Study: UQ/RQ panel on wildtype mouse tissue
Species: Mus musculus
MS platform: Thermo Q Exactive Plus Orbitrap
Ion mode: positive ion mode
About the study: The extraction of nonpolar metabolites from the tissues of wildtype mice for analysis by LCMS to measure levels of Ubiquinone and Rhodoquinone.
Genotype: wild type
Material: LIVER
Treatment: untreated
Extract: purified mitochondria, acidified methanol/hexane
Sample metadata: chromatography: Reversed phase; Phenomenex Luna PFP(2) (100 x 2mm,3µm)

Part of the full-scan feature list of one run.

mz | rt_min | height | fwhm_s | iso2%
857.680 | 4.97 | 3.1e4 | 15 | -
736.683 | 4.97 | 2.8e4 | 14 | 59
953.758 | 4.97 | 2.5e4 | 13 | -
661.498 | 4.97 | 2.3e4 | 13 | -
801.610 | 4.97 | 2.0e4 | 12 | -
958.745 | 4.97 | 1.9e4 | 9 | -
844.718 | 4.97 | 1.9e4 | 16 | -
704.513 | 4.97 | 1.7e4 | 4 | -
833.608 | 4.97 | 1.6e4 | 6 | -
800.666 | 4.97 | 1.5e4 | 3 | -
765.706 | 4.97 | 1.5e4 | 11 | -
827.633 | 4.98 | 5.2e4 | 6 | -
654.638 | 4.98 | 5.0e4 | 5 | -
898.761 | 4.98 | 4.0e4 | 12 | -
764.715 | 4.98 | 3.5e4 | 10 | -
874.794 | 4.98 | 2.5e4 | 4 | -
852.725 | 4.98 | 2.2e4 | 12 | -
797.137 | 4.98 | 2.2e4 | 6 | -
720.682 | 4.98 | 2.2e4 | 7 | -
742.644 | 4.98 | 1.8e4 | 9 | -
966.740 | 4.98 | 1.8e4 | 5 | -
863.635 | 4.98 | 1.7e4 | 4 | -
676.637 | 4.98 | 1.6e4 | 4 | -
697.621 | 4.98 | 1.6e4 | 9 | -
777.701 | 4.98 | 1.5e4 | 4 | -
785.664 | 4.99 | 3.0e4 | 9 | -
906.786 | 4.99 | 2.6e4 | 8 | -
732.567 | 4.99 | 2.2e4 | 4 | -
678.632 | 4.99 | 2.2e4 | 6 | -
746.570 | 4.99 | 1.9e4 | 4 | -
774.579 | 4.99 | 1.7e4 | 6 | -
631.112 | 4.99 | 1.7e4 | 4 | -
756.653 | 4.99 | 1.7e4 | 7 | -
731.596 | 5.00 | 3.5e4 | 7 | -
706.663 | 5.00 | 2.8e4 | 10 | -
990.738 | 5.00 | 2.2e4 | 5 | -
860.732 | 5.00 | 2.2e4 | 8 | -
821.728 | 5.00 | 2.0e4 | 5 | -
677.486 | 5.00 | 1.8e4 | 7 | -
680.663 | 5.00 | 1.6e4 | 9 | -
876.774 | 5.01 | 3.1e4 | 11 | -
902.710 | 5.01 | 2.9e4 | 8 | -
643.616 | 5.01 | 2.9e4 | 3 | -
842.697 | 5.01 | 2.8e4 | 6 | -
826.151 | 5.01 | 2.5e4 | 4 | -
972.763 | 5.01 | 2.4e4 | 6 | -
750.693 | 5.01 | 2.2e4 | 6 | -
647.562 | 5.01 | 2.1e4 | 4 | -
794.685 | 5.02 | 5.6e4 | 3 | -
621.544 | 5.02 | 4.5e4 | 4 | -
768.675 | 5.02 | 4.3e4 | 6 | -
799.626 | 5.02 | 3.3e4 | 2 | -
780.694 | 5.02 | 2.8e4 | 23 | -
962.781 | 5.02 | 2.3e4 | 6 | -
734.710 | 5.02 | 2.2e4 | 4 | -
813.700 | 5.02 | 2.1e4 | 7 | -
665.667 | 5.02 | 1.8e4 | 14 | -
800.480 | 5.03 | 5.1e4 | 4 | -
787.578 | 5.03 | 4.7e4 | 5 | -
626.592 | 5.03 | 4.4e4 | 4 | -
801.478 | 5.03 | 4.3e4 | 4 | -
730.567 | 5.03 | 3.7e4 | 13 | -
828.647 | 5.03 | 3.7e4 | 4 | -
658.506 | 5.03 | 2.7e4 | 7 | -
822.736 | 5.03 | 2.3e4 | 11 | -
970.749 | 5.03 | 2.2e4 | 3 | -
747.565 | 5.03 | 2.0e4 | 9 | -
874.768 | 5.03 | 2.0e4 | 4 | -
760.582 | 5.03 | 1.8e4 | 20 | -
838.733 | 5.03 | 1.5e4 | 7 | -
693.686 | 5.04 | 5.4e4 | 6 | -
738.501 | 5.04 | 5.3e4 | 8 | -
799.482 | 5.04 | 4.3e4 | 6 | -
648.405 | 5.04 | 4.1e4 | 5 | -
705.539 | 5.04 | 4.0e4 | 6 | -
648.855 | 5.04 | 4.0e4 | 4 | -
801.465 | 5.04 | 3.6e4 | 6 | -
677.088 | 5.04 | 3.2e4 | 2 | -
842.686 | 5.04 | 3.0e4 | 6 | -
855.173 | 5.04 | 3.0e4 | 5 | -
833.580 | 5.04 | 2.9e4 | 7 | -
798.485 | 5.04 | 2.8e4 | 6 | -
704.531 | 5.04 | 2.8e4 | 9 | -
862.780 | 5.04 | 2.7e4 | 3 | -
673.635 | 5.04 | 2.7e4 | 4 | -
784.669 | 5.04 | 2.4e4 | 5 | -
600.612 | 5.04 | 2.2e4 | 6 | -
789.604 | 5.04 | 1.8e4 | 5 | -
834.219 | 5.04 | 1.8e4 | 4 | -
706.533 | 5.04 | 1.8e4 | 4 | -
677.470 | 5.04 | 1.7e4 | 6 | -
807.730 | 5.04 | 1.5e4 | 10 | -
936.737 | 5.05 | 4.5e4 | 11 | -
904.768 | 5.05 | 3.8e4 | 9 | -
930.776 | 5.05 | 3.1e4 | 15 | -
901.716 | 5.05 | 2.9e4 | 10 | -
753.523 | 5.05 | 2.4e4 | 4 | -
735.705 | 5.05 | 2.4e4 | 5 | -
696.652 | 5.05 | 2.3e4 | 7 | -
810.704 | 5.05 | 2.0e4 | 15 | -
939.754 | 5.06 | 5.2e4 | 11 | -
898.750 | 5.06 | 5.1e4 | 25 | -
703.402 | 5.06 | 4.8e4 | 7 | -
732.672 | 5.06 | 3.6e4 | 4 | -
934.689 | 5.06 | 3.1e4 | 10 | -
761.579 | 5.06 | 2.7e4 | 7 | -
887.741 | 5.06 | 2.6e4 | 3 | -
732.543 | 5.06 | 2.5e4 | 4 | -
905.750 | 5.06 | 2.4e4 | 4 | -
866.670 | 5.06 | 2.3e4 | 9 | -
890.788 | 5.06 | 2.1e4 | 21 | -
713.440 | 5.06 | 2.1e4 | 33 | -
957.734 | 5.06 | 2.1e4 | 14 | -
834.600 | 5.06 | 2.0e4 | 4 | -
748.694 | 5.06 | 1.9e4 | 9 | -
879.611 | 5.06 | 1.9e4 | 9 | -
763.516 | 5.06 | 1.8e4 | 7 | -
722.692 | 5.06 | 1.8e4 | 6 | -
721.705 | 5.06 | 1.7e4 | 4 | -
673.523 | 5.06 | 1.7e4 | 13 | -
764.534 | 5.06 | 1.6e4 | 6 | -
960.771 | 5.06 | 1.6e4 | 6 | -
674.511 | 5.06 | 1.6e4 | 18 | -
814.676 | 5.07 | 4.2e4 | 3 | -
967.724 | 5.07 | 2.6e4 | 4 | -
748.547 | 5.07 | 2.5e4 | 15 | -
788.617 | 5.07 | 2.5e4 | 9 | -
767.533 | 5.07 | 2.5e4 | 6 | -
835.592 | 5.07 | 1.8e4 | 13 | -
724.535 | 5.08 | 4.9e4 | 7 | -
667.670 | 5.08 | 4.8e4 | 6 | -
938.756 | 5.08 | 4.5e4 | 6 | -
927.725 | 5.08 | 4.1e4 | 9 | -
881.659 | 5.08 | 3.8e4 | 12 | -
968.737 | 5.08 | 3.6e4 | 7 | -
810.556 | 5.08 | 3.1e4 | 7 | -
843.712 | 5.08 | 3.0e4 | 11 | -
963.752 | 5.08 | 2.6e4 | 6 | -
719.538 | 5.08 | 2.4e4 | 7 | -
884.193 | 5.08 | 2.3e4 | 5 | -
832.743 | 5.08 | 1.8e4 | 9 | -
729.562 | 5.08 | 1.7e4 | 6 | -
762.520 | 5.08 | 1.7e4 | 8 | -
961.746 | 5.09 | 5.4e4 | 6 | -
702.544 | 5.09 | 5.2e4 | 7 | -
892.687 | 5.09 | 4.9e4 | 20 | -
871.721 | 5.09 | 4.6e4 | 7 | -
899.743 | 5.09 | 4.2e4 | 8 | -
622.401 | 5.09 | 4.0e4 | 6 | -
775.461 | 5.09 | 3.9e4 | 6 | -
865.666 | 5.09 | 3.6e4 | 12 | -
604.397 | 5.09 | 3.6e4 | 5 | -
622.827 | 5.09 | 3.5e4 | 5 | -
726.548 | 5.09 | 3.5e4 | 6 | -
604.806 | 5.09 | 3.2e4 | 4 | -
688.509 | 5.09 | 2.8e4 | 4 | -
756.525 | 5.09 | 2.5e4 | 3 | -
731.578 | 5.09 | 2.3e4 | 6 | -
790.730 | 5.09 | 2.3e4 | 7 | -
695.700 | 5.09 | 2.2e4 | 5 | -
753.508 | 5.09 | 2.1e4 | 9 | -
791.548 | 5.09 | 2.0e4 | 9 | -
877.731 | 5.09 | 1.9e4 | 5 | -
984.822 | 5.09 | 1.8e4 | 7 | -
700.557 | 5.09 | 1.8e4 | 10 | -
774.459 | 5.10 | 4.8e4 | 5 | -
668.665 | 5.10 | 4.2e4 | 2 | -
757.541 | 5.10 | 2.5e4 | 7 | -
776.453 | 5.10 | 2.4e4 | 8 | -
775.597 | 5.10 | 2.2e4 | 8 | -
755.538 | 5.10 | 2.1e4 | 7 | -
772.470 | 5.11 | 2.8e4 | 4 | -
628.612 | 5.11 | 2.8e4 | 6 | -
882.673 | 5.11 | 2.7e4 | 10 | -
913.217 | 5.11 | 2.4e4 | 4 | -
810.541 | 5.11 | 2.4e4 | 20 | -
905.651 | 5.11 | 1.9e4 | 5 | -
847.626 | 5.11 | 1.8e4 | 4 | -
918.699 | 5.12 | 5.1e4 | 22 | -
914.747 | 5.12 | 5.1e4 | 7 | -
916.694 | 5.12 | 5.0e4 | 10 | -
933.686 | 5.12 | 4.8e4 | 15 | -
839.660 | 5.12 | 2.6e4 | 6 | -
843.700 | 5.12 | 2.4e4 | 12 | -
812.670 | 5.12 | 2.2e4 | 5 | -
601.473 | 5.12 | 1.7e4 | 12 | -
833.428 | 5.12 | 1.6e4 | 9 | -
937.746 | 5.13 | 5.1e4 | 7 | -
635.463 | 5.13 | 3.2e4 | 240 | -
817.464 | 5.13 | 2.7e4 | 6 | -
686.554 | 5.13 | 2.5e4 | 4 | -
858.684 | 5.13 | 2.3e4 | 5 | -
828.699 | 5.13 | 1.7e4 | 8 | -
774.601 | 5.13 | 1.7e4 | 8 | -
776.578 | 5.13 | 1.6e4 | 16 | -
753.519 | 5.13 | 1.5e4 | 17 | -
765.521 | 5.14 | 5.2e4 | 4 | -
987.671 | 5.14 | 4.9e4 | 4 | -
841.699 | 5.14 | 4.0e4 | 22 | -
688.640 | 5.14 | 3.5e4 | 4 | -
